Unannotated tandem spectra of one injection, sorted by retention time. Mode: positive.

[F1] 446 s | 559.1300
ions = [(157.067, 8), (222.135, 7), (223.046, 11), (279.815, 6), (301.203, 38), (302.208, 9), (355.068, 7), (357.059, 11), (358.055, 10), (371.095, 13), (372.093, 7), (373.094, 21), (374.085, 8), (375.086, 13), (427.214, 6), (438.132, 8), (531.544, 6), (543.377, 6), (556.366, 6), (557.270, 10), (557.326, 8), (559.129, 999)]

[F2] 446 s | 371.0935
ions = [(136.068, 76), (148.044, 185), (155.051, 80), (165.078, 78), (167.035, 76), (179.052, 88), (208.991, 84), (223.053, 84), (250.950, 135), (264.999, 100), (266.985, 572), (267.988, 246), (284.997, 260), (286.993, 119), (310.755, 80), (335.290, 98), (354.996, 84), (355.064, 999), (356.059, 332), (357.058, 183), (358.059, 96), (369.195, 100)]

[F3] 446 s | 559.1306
ions = [(80.913, 10), (123.017, 12), (138.986, 11), (209.012, 9), (222.921, 11), (225.132, 9), (247.187, 11), (262.880, 9), (263.100, 12), (301.198, 42), (311.144, 9), (355.073, 12), (356.064, 12), (373.099, 21), (393.016, 9), (406.815, 11), (450.837, 14), (466.046, 9), (477.010, 10), (500.373, 9), (557.300, 23), (559.128, 999)]

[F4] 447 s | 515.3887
ions = [(97.038, 84), (109.066, 120), (121.035, 96), (139.127, 77), (204.094, 74), (205.001, 79), (242.831, 77), (263.110, 91), (269.125, 79), (273.937, 91), (277.121, 77), (312.142, 94), (387.827, 127), (397.749, 77), (415.038, 91), (429.305, 84), (448.735, 82), (449.937, 84), (491.993, 77), (505.080, 79), (513.277, 79), (515.393, 999)]

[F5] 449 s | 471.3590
ions = [(80.917, 83), (123.015, 71), (134.973, 95), (157.067, 86), (165.877, 73), (182.016, 76), (209.066, 81), (237.099, 69), (295.135, 66), (295.178, 73), (314.830, 86), (353.139, 64), (353.252, 73), (370.068, 93), (370.189, 93), (401.863, 91), (413.119, 110), (415.311, 73), (433.213, 95), (451.242, 69), (469.317, 154), (471.360, 999)]

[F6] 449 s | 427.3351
ions = [(82.917, 139), (94.986, 75), (123.057, 225), (131.902, 111), (149.071, 147), (149.110, 103), (151.121, 105), (203.124, 150), (237.094, 114), (265.120, 75), (288.912, 72), (297.121, 89), (312.131, 108), (320.821, 75), (342.990, 86), (348.040, 75), (357.911, 94), (371.177, 78), (371.244, 108), (385.230, 78), (409.274, 75), (427.332, 999)]

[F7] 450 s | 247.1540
ions = [(83.034, 43), (124.061, 999), (125.068, 142), (148.064, 62), (247.151, 109)]

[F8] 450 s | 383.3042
ions = [(93.002, 117), (110.980, 97), (123.016, 105), (137.112, 94), (139.081, 94), (147.093, 105), (163.051, 114), (205.099, 94), (212.026, 89), (213.202, 114), (263.228, 92), (271.122, 136), (273.127, 92), (319.254, 92), (323.139, 119), (326.149, 105), (331.206, 108), (349.261, 100), (363.211, 158), (381.178, 205), (381.322, 322), (383.303, 999)]

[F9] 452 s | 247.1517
ions = [(80.918, 43), (124.062, 999), (125.065, 51), (148.065, 120), (165.097, 45), (185.111, 61), (189.095, 42), (190.098, 43), (203.121, 55), (206.125, 105), (212.129, 80), (247.153, 331)]

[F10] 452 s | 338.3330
ions = [(80.917, 85), (83.055, 87), (112.046, 94), (125.075, 78), (128.079, 85), (135.094, 228), (137.113, 107), (162.112, 94), (170.134, 143), (178.939, 78), (206.090, 80), (225.058, 114), (237.243, 94), (279.144, 94), (283.114, 87), (291.017, 107), (299.000, 80), (313.188, 94), (321.312, 148), (322.301, 121), (331.879, 89), (338.333, 999)]

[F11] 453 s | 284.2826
ions = [(80.916, 62), (82.914, 67), (85.037, 59), (97.039, 116), (119.060, 131), (123.059, 59), (139.050, 64), (143.035, 61), (151.018, 59), (159.094, 50), (164.902, 57), (184.966, 61), (205.102, 45), (221.173, 67), (245.099, 66), (245.125, 57), (247.227, 47), (265.207, 44), (266.213, 47), (282.258, 40), (284.284, 999)]

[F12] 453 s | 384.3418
ions = [(95.058, 93), (99.015, 59), (101.032, 50), (113.032, 61), (122.087, 80), (123.017, 125), (128.085, 86), (147.909, 58), (149.112, 61), (181.067, 53), (184.149, 89), (198.842, 67), (219.201, 59), (226.205, 53), (247.224, 58), (254.234, 59), (266.160, 55), (321.308, 270), (337.195, 76), (338.330, 999), (338.791, 64), (339.336, 139)]

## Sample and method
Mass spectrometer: maXis
Run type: blank
Title: 20200205 FecalKit LCMS Evaluation
